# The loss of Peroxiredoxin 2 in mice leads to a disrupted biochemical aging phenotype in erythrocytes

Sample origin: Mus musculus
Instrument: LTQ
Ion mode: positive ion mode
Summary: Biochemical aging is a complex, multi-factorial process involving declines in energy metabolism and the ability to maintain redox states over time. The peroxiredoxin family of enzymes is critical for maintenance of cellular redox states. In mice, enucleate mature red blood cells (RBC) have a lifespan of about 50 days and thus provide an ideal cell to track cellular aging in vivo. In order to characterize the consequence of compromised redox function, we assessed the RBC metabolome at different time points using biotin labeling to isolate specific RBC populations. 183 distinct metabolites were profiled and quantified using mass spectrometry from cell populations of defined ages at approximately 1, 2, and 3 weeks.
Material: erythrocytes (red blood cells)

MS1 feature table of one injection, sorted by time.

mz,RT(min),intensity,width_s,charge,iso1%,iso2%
215.1,2.68,2.0e4,6,-,-,-
404.2,2.68,1.9e4,3,1,40,-
329.8,2.69,2.2e4,10,-,-,-
357.2,2.69,2.1e4,3,-,-,-
333.2,2.69,1.3e4,2,-,-,-
121.1,2.69,4.1e4,5,-,-,-
229.1,2.69,1.7e4,7,-,-,-
358.1,2.69,1.7e4,3,-,-,-
199.0,2.70,5.7e4,51,-,-,-
258.0,2.70,1.7e4,3,-,-,-
264.1,2.70,9.5e3,6,-,-,-
162.1,2.71,2.5e4,6,-,-,-
219.0,2.71,1.5e4,5,-,-,-
224.0,2.72,4.3e4,2,-,-,-
299.1,2.72,1.1e4,3,-,-,-
330.8,2.73,1.8e4,4,-,-,-
385.1,2.73,1.8e4,2,-,-,-
416.2,2.73,1.5e4,3,-,-,-
333.7,2.73,1.1e4,3,-,-,-
298.2,2.73,9.4e3,4,-,-,-
405.9,2.74,3.5e4,2,-,-,-
370.0,2.74,3.5e4,2,-,-,-
372.0,2.74,3.0e4,2,-,-,-
304.1,2.74,2.9e4,2,-,-,-
341.2,2.74,2.5e4,2,-,-,-
370.8,2.74,2.4e4,2,-,-,-
378.1,2.74,2.1e4,2,-,-,-
511.9,2.74,2.1e4,2,-,-,-
336.2,2.74,2.0e4,2,-,-,-
305.0,2.74,2.0e4,4,-,-,-
332.9,2.74,1.9e4,4,-,-,-
408.7,2.74,1.8e4,4,-,-,-
318.0,2.74,1.7e4,3,-,-,-
482.8,2.74,1.6e4,2,-,-,-
335.1,2.74,1.4e4,3,-,-,-
421.6,2.74,1.3e4,2,-,-,-
334.0,2.74,1.2e4,2,-,-,-
331.1,2.74,1.2e4,3,-,-,-
282.1,2.74,1.2e4,3,-,-,-
639.8,2.74,1.1e4,2,-,-,-
